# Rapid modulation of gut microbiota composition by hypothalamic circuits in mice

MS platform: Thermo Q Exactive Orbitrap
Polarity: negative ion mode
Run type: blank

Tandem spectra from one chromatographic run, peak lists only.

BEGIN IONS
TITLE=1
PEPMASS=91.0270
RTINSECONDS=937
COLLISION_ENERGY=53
86.2936 999
58.2795 883
65.9302 865
63.5457 860
END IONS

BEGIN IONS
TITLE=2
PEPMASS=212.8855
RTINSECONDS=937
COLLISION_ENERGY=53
120.9002 999
61.9883 720
91.9938 291
91.9890 253
51.0427 172
END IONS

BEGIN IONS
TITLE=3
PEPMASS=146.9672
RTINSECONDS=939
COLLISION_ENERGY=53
61.9884 999
END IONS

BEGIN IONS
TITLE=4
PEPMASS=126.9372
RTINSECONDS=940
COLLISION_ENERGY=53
82.9467 999
91.9920 313
90.4690 222
71.3256 203
64.6247 200
116.7556 198
63.8667 188
62.3142 182
59.2752 178
END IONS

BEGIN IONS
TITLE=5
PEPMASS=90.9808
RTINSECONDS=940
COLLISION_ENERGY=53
69.4092 999
72.2064 981
74.1251 980
59.5846 930
END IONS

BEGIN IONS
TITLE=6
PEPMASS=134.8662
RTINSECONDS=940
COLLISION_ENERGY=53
134.8668 999
92.0262 585
65.0145 180
126.8806 102
57.0575 80
50.9380 77
END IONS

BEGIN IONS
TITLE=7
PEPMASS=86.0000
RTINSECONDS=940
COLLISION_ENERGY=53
86.0004 999
69.1321 248
61.9515 245
65.9722 224
END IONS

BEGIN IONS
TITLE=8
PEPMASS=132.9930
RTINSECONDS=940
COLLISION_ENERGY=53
68.9959 999
106.7632 292
97.6237 240
92.6428 236
106.6740 229
56.4000 222
50.6170 187
END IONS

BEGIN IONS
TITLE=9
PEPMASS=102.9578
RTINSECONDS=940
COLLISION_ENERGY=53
61.9883 999
87.4324 860
57.0252 852
57.0042 801
64.7245 780
END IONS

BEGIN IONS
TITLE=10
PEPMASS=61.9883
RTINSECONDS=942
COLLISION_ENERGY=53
61.9884 999
END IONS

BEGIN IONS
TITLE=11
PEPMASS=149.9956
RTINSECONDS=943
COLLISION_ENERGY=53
91.9908 999
106.0060 692
140.9257 539
86.0734 499
END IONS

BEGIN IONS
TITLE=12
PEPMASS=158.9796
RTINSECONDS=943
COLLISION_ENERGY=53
102.9899 999
130.9851 652
93.5663 181
99.8951 180
104.5502 169
91.5228 164
114.7947 160
85.6117 155
60.8793 150
53.6728 146
END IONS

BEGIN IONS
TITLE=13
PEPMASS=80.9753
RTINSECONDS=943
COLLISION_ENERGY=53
70.0962 999
51.1921 938
END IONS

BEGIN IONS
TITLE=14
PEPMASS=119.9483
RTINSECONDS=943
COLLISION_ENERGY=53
61.9883 999
91.9932 65
112.0362 50
86.5771 49
END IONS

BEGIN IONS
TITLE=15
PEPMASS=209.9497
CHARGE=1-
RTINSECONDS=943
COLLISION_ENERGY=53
61.9884 999
209.9480 92
204.1832 50
97.0406 48
END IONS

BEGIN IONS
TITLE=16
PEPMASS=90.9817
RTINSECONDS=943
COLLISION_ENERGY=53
71.0702 999
67.0441 924
61.4343 916
77.1167 901
59.3671 889
59.6216 865
61.5615 841
53.3360 733
END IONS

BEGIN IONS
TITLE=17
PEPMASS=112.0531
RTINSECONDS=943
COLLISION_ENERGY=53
112.0532 999
80.1037 278
88.0985 265
END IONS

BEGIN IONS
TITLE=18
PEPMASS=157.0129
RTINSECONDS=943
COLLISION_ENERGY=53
89.0253 999
91.9937 456
91.9890 444
101.0355 444
51.0491 403
END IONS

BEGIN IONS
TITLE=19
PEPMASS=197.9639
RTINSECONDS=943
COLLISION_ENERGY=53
61.9883 999
91.9905 133
68.9960 96
173.2134 83
END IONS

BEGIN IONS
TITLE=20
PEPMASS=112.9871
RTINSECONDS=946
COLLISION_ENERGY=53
68.9959 999
112.9876 41
91.9913 28
62.9560 13
END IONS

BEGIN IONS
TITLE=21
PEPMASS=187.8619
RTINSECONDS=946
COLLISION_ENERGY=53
61.9883 999
141.8695 635
159.8801 437
187.8624 74
101.8608 12
END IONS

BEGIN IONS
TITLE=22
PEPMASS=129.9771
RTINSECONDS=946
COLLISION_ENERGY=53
61.9883 999
62.4691 21
63.8580 19
55.0919 19
77.4740 19
56.0285 18
END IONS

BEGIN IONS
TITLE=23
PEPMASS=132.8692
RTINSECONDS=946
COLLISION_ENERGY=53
132.8694 999
68.9959 595
123.1745 134
80.2125 131
111.4191 131
126.4113 128
57.2735 127
64.7863 124
66.6091 122
70.4925 121
END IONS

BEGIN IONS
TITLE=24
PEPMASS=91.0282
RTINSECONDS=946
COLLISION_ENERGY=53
86.6937 999
58.6569 847
53.9306 628
END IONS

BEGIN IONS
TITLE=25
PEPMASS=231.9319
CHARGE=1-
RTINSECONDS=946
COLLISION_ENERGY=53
61.9883 999
99.9267 318
91.9887 210
149.1485 143
61.9910 134
END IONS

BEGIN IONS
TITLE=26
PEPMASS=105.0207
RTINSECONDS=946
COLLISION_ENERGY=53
59.0138 999
91.9897 121
62.7721 98
52.6362 98
83.6423 87
END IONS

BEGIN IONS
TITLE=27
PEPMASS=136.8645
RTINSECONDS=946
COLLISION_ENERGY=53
136.8643 999
91.9937 596
91.9884 587
99.0095 476
END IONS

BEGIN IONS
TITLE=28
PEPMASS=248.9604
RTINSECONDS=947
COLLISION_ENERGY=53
91.9900 999
85.4385 435
79.8949 387
168.8960 380
120.2010 369
62.5220 356
97.3808 346
85.6704 326
END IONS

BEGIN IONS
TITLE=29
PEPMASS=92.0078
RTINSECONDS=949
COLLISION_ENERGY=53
82.4472 999
90.0605 939
68.7983 904
69.5366 860
64.6559 859
END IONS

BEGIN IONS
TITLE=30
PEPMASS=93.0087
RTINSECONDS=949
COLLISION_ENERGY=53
65.0146 999
55.9020 597
65.0876 498
END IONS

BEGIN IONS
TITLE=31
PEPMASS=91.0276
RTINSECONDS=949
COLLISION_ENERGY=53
67.8638 999
68.6436 953
69.5806 927
70.1908 883
75.5417 859
56.1789 830
54.7483 816
61.9954 779
END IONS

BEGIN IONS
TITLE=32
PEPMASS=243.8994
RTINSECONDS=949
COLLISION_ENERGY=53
61.9883 999
193.9161 68
209.0237 64
72.9160 61
END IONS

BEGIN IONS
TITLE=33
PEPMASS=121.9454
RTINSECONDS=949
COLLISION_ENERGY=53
61.9884 999
91.9911 249
88.2443 161
62.2231 157
54.5815 144
60.5941 140
57.4349 131
54.0940 126
END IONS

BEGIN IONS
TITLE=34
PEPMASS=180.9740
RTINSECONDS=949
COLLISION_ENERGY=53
92.9211 999
98.8673 538
90.7027 503
154.2084 484
126.8504 480
59.5289 466
67.1520 415
END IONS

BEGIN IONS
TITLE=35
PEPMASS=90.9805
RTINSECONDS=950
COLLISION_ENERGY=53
66.5146 999
52.1407 693
53.6693 639
54.3334 634
50.5856 627
53.3867 621
END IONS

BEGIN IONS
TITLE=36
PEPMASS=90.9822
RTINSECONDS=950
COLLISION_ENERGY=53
80.0055 999
87.4427 918
66.1477 911
72.4631 858
56.1325 803
78.8978 787
END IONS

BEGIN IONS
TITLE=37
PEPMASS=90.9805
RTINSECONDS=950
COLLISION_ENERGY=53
80.9091 999
71.9502 749
70.9315 679
61.9806 636
57.0090 630
57.9562 625
78.0322 615
69.0617 606
62.0128 594
66.0617 587
END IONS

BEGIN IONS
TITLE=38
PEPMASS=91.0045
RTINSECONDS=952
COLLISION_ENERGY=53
63.4930 999
73.9944 914
62.9869 865
53.9750 766
END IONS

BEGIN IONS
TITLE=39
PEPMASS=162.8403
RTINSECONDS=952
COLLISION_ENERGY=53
162.8405 999
61.9883 212
91.9928 82
134.0183 69
END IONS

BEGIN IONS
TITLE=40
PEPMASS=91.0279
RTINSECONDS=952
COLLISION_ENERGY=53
73.0702 999
80.1970 873
63.8874 855
89.1461 853
56.1539 833
61.1857 776
END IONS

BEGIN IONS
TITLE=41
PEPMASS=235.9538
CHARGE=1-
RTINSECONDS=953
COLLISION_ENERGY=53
61.9884 999
98.5645 67
224.9975 67
78.0654 66
89.4900 61
97.7950 57
67.4048 55
62.1847 53
END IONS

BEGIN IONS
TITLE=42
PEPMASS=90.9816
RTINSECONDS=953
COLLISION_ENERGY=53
70.3587 999
59.9850 796
55.1875 771
END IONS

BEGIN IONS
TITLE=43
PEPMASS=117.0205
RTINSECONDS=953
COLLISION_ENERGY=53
73.0298 999
75.5430 265
50.5989 256
68.1089 239
55.4678 211
56.2877 210
END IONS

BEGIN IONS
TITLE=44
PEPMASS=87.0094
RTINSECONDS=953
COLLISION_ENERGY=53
60.1004 999
51.5859 964
50.7652 882
END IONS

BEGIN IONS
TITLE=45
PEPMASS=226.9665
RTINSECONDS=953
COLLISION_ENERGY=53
102.9897 999
61.9885 792
91.9891 717
91.9940 571
163.9061 559
54.0058 504
50.9024 480
END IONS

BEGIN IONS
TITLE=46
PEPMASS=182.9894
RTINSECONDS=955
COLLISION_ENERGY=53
68.9959 999
112.9871 249
END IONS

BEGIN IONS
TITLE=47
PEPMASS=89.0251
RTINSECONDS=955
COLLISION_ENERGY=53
89.0251 999
69.0767 34
53.8711 32
51.1541 31
52.6728 31
53.0688 30
85.2799 30
51.4803 26
56.5821 24
END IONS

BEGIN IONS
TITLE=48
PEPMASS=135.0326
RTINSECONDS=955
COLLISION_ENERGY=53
92.0264 999
65.0145 501
135.0329 479
89.0251 279
91.9908 245
66.0100 167
111.8688 164
74.0151 161
END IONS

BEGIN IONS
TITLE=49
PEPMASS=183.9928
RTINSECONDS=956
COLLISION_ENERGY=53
68.9959 999
69.9992 426
113.9904 171
112.9867 123
87.9782 91
120.0953 89
END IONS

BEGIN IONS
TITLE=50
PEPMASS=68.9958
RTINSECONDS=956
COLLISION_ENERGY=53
65.5896 999
51.7320 995
END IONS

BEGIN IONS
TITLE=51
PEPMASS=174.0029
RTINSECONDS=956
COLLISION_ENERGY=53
61.9884 999
93.8254 135
55.5670 132
132.6241 128
75.9991 114
83.3025 113
154.1046 113
62.5125 102
53.6030 93
END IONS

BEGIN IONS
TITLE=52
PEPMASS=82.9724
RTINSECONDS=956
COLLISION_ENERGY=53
71.9229 999
76.0181 828
END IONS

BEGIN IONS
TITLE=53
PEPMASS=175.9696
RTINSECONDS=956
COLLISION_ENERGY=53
61.9883 999
121.2706 123
123.8876 116
72.5644 111
60.5391 110
85.5089 95
END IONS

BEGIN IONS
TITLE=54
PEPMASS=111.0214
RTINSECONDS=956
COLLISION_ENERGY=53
111.0216 999
91.9923 784
54.0394 397
56.9774 393
END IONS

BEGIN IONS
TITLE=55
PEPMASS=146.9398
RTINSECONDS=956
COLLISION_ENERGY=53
61.9884 999
END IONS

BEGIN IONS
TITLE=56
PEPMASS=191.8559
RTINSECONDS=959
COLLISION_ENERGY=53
61.9884 999
145.8637 554
163.8740 356
91.9905 109
191.8551 87
152.0405 80
64.0255 73
END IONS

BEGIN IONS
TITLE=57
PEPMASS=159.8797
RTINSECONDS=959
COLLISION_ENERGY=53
61.9884 999
141.8692 851
159.8802 743
125.1053 188
91.9917 181
154.0376 162
103.9901 159
END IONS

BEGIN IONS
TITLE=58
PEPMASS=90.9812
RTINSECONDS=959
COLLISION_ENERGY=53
54.0048 999
END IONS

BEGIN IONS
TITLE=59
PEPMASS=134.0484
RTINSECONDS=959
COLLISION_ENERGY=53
134.0492 999
107.0376 518
108.8926 294
125.6317 284
117.7127 269
54.4788 220
END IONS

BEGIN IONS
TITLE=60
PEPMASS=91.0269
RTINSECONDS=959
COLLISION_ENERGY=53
63.1750 999
66.3048 968
51.6184 916
51.2460 911
65.9239 888
65.2473 867
END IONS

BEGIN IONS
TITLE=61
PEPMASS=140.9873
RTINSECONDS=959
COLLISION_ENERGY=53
91.9902 999
97.5184 825
76.9981 805
76.9759 757
70.1689 734
50.2324 704
59.6160 678
END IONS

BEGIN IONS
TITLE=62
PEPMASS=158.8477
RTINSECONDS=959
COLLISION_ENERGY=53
102.9899 999
130.9847 827
158.8481 643
91.9911 449
148.8951 307
87.0319 280
68.9958 249
61.0274 246
END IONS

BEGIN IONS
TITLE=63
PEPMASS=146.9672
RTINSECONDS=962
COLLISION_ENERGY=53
61.9884 999
END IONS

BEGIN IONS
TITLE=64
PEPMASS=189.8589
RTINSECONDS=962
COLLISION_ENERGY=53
61.9884 999
143.8665 529
161.8769 354
189.8590 66
70.0438 16
118.0674 15
81.9632 15
110.1163 14
END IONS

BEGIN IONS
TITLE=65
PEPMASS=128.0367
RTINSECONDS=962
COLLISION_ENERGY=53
128.0368 999
91.9934 141
91.9884 128
79.0155 71
END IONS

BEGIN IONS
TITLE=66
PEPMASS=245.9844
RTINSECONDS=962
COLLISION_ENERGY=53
61.9883 999
68.9960 16
91.9925 16
230.0672 16
END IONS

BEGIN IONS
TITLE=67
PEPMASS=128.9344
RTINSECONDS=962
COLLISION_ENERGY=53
84.9436 999
91.9910 356
64.9643 176
56.9994 167
END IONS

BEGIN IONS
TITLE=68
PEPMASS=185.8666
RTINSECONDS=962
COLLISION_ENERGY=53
61.9883 999
139.8745 615
157.8850 417
153.9024 214
162.8253 190
124.0148 164
52.9087 138
58.0628 131
END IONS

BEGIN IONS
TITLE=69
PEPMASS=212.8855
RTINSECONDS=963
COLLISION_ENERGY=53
120.9007 999
91.9922 962
61.9885 922
173.7848 269
91.9873 244
183.1669 234
51.0476 214
END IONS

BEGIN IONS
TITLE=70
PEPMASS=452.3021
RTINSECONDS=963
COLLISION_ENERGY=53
91.9912 999
92.8120 284
247.7489 231
162.4275 230
111.1631 228
170.9769 228
66.5407 205
68.5250 197
END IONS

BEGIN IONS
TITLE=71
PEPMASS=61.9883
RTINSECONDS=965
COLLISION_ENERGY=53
61.9884 999
END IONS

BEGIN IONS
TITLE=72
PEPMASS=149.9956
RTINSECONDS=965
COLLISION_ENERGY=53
106.0065 999
91.9896 957
69.2018 833
END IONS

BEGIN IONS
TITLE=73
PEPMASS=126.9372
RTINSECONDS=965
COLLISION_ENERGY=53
82.9465 999
91.9934 265
91.9885 227
55.9365 157
END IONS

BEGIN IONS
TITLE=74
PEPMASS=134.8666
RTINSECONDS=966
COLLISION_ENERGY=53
134.8669 999
92.0262 473
65.0146 295
89.0249 219
66.0098 152
END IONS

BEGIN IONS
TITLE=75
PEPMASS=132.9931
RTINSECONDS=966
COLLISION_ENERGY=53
68.9958 999
100.9510 181
103.7412 167
74.8187 161
66.8744 157
END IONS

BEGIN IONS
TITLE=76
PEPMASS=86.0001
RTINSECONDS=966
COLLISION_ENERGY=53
86.0001 999
67.3347 330
END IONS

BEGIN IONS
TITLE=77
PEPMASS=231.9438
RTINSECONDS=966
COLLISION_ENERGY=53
61.9884 999
91.9894 202
99.9269 169
78.0116 114
134.8260 113
END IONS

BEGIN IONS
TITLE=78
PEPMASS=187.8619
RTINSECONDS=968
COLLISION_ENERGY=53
61.9884 999
141.8694 671
159.8800 413
187.8627 58
91.9905 13
52.0078 10
END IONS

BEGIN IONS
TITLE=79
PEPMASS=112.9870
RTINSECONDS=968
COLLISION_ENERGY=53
68.9959 999
112.9872 50
86.4702 15
53.4111 14
63.6821 14
76.2872 13
83.5365 13
60.5785 13
52.7096 13
END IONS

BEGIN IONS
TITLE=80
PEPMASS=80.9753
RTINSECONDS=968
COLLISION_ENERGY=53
75.9369 999
63.0774 919
56.0786 891
63.0176 891
72.9898 843
68.0896 837
73.1071 837
65.0955 834
53.0338 826
58.9969 821
END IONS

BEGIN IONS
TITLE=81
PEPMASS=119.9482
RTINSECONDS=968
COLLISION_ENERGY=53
61.9883 999
90.7483 59
82.7218 54
80.8972 54
54.5394 46
END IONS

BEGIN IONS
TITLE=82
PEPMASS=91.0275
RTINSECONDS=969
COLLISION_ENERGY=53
63.4335 999
END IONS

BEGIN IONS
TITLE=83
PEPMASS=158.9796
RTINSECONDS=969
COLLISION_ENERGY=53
102.9898 999
130.9851 822
91.9908 389
117.0813 324
68.9958 260
89.0163 239
END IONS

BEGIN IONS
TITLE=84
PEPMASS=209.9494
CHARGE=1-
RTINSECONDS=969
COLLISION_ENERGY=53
61.9883 999
209.9504 78
89.9266 61
72.0964 57
53.9048 53
END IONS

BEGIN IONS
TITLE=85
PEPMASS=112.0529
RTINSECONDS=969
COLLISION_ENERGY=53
112.0531 999
98.6005 195
109.9982 179
92.9089 168
53.6258 167
61.4942 164
53.7441 157
54.1598 141
END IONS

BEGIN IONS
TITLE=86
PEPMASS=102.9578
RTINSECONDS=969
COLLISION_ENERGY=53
77.8913 999
66.6521 829
END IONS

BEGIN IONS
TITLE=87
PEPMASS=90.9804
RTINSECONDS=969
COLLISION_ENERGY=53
85.2395 999
51.4304 889
52.2276 878
58.1531 762
51.4331 761
END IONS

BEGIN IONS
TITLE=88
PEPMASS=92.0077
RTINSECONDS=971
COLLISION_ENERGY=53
71.8449 999
71.6445 975
54.6528 944
57.4296 918
54.8480 909
60.2995 843
END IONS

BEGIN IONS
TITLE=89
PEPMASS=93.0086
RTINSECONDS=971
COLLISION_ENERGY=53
55.4505 999
86.6857 990
END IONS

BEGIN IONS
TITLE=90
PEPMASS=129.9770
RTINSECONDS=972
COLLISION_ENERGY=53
61.9883 999
126.6486 27
97.3281 24
69.8692 23
122.2433 22
69.2604 22
60.9037 21
66.0238 19
END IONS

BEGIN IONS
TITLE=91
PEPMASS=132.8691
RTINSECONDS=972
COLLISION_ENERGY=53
132.8695 999
68.9959 436
76.0885 107
113.0980 98
END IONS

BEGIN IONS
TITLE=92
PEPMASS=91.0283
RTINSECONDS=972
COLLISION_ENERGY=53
88.6949 999
62.3456 839
85.5532 757
END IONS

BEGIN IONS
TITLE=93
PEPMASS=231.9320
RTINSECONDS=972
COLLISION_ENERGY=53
61.9883 999
99.9268 164
215.1366 141
91.9913 140
161.8804 125
141.8248 118
END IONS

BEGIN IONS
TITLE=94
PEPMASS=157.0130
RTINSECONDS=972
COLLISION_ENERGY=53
89.0251 999
91.9920 630
126.1267 486
127.0029 453
END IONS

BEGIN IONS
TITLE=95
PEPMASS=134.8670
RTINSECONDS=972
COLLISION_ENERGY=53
134.8668 999
92.0262 529
65.0147 314
89.0249 137
66.0100 132
87.9606 100
END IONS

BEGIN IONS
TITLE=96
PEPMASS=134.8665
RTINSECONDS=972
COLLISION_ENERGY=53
134.8669 999
92.0261 514
65.0146 296
89.0253 211
END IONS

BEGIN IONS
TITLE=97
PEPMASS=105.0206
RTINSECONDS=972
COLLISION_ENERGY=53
59.0137 999
73.4657 176
76.2468 165
99.8307 160
102.0915 157
88.3416 156
70.3154 151
65.9951 147
END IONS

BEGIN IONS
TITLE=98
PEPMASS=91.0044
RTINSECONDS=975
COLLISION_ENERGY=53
72.9637 999
66.2464 956
50.0933 930
56.1852 801
END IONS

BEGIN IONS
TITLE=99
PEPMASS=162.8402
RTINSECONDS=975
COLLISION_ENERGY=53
162.8403 999
61.9883 208
91.9909 87
153.0308 48
78.9687 47
56.9443 41
END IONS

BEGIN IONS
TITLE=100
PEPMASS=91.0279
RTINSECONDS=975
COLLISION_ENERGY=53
77.8960 999
84.2483 941
58.2062 934
51.5363 892
80.0705 870
79.7206 853
58.6212 764
50.0375 720
END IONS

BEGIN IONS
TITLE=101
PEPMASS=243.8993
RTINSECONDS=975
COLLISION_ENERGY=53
61.9883 999
91.9927 89
72.9901 74
101.9444 73
147.9599 68
END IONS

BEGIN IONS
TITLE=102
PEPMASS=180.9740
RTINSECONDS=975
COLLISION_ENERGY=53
92.9208 999
159.9071 935
124.1599 894
63.0271 729
END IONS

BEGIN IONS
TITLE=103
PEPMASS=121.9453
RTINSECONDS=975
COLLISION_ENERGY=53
61.9884 999
61.9858 210
90.0063 157
94.0577 152
END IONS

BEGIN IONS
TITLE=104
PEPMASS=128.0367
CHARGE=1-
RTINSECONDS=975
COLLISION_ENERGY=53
84.9438 999
118.2777 321
60.8363 280
91.0809 255
75.4427 244
81.4366 244
END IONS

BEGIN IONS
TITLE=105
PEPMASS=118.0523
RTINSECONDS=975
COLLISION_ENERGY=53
91.9912 999
65.4611 947
54.9008 906
79.7467 819
74.0253 787
83.5342 785
53.1429 765
END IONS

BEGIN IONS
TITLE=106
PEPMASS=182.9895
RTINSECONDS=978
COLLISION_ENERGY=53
68.9958 999
112.9871 250
END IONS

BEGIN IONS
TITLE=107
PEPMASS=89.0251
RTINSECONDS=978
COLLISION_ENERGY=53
89.0251 999
71.0141 36
78.1208 31
62.0657 27
64.2142 26
56.7143 25
END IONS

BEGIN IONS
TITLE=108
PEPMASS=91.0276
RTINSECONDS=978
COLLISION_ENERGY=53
66.6594 999
58.0258 908
60.4866 820
END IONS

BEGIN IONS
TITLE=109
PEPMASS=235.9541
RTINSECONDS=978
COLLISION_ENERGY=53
61.9883 999
91.9911 57
108.9761 54
197.1154 51
123.0822 49
END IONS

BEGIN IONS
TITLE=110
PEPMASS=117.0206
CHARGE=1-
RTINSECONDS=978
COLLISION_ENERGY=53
73.0296 999
99.9268 207
53.1512 204
62.5740 180
69.3800 176
72.7990 159
70.6139 153
74.2517 150
END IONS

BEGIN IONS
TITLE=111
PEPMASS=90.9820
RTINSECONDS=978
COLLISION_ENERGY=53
72.5039 999
53.6084 923
83.3880 845
53.2725 761
55.7144 753
END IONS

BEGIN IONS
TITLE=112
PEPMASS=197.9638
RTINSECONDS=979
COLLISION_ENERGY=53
61.9883 999
92.0434 71
52.0717 67
85.0553 61
END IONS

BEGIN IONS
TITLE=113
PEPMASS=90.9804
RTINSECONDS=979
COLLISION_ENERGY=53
72.1850 999
82.0724 811
59.7894 735
52.8581 692
END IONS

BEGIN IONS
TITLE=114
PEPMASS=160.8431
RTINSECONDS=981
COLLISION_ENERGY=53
160.8434 999
150.3080 64
71.5023 58
104.5207 53
68.6953 52
124.3036 50
88.1699 49
END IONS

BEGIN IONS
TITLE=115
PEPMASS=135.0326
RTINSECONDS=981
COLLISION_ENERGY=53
92.0262 999
135.0327 868
65.0145 441
89.0252 291
END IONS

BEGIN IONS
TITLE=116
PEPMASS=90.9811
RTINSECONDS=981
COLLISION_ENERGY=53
74.9385 999
89.1468 981
61.1058 800
62.0742 711
END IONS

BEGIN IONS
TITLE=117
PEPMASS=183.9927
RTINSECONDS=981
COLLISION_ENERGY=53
68.9958 999
69.9993 451
113.9909 110
112.9870 100
57.9755 98
122.9838 80
END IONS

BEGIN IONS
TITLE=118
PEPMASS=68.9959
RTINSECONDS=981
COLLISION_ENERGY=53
61.6186 999
54.0227 950
51.7248 858
57.0738 715
END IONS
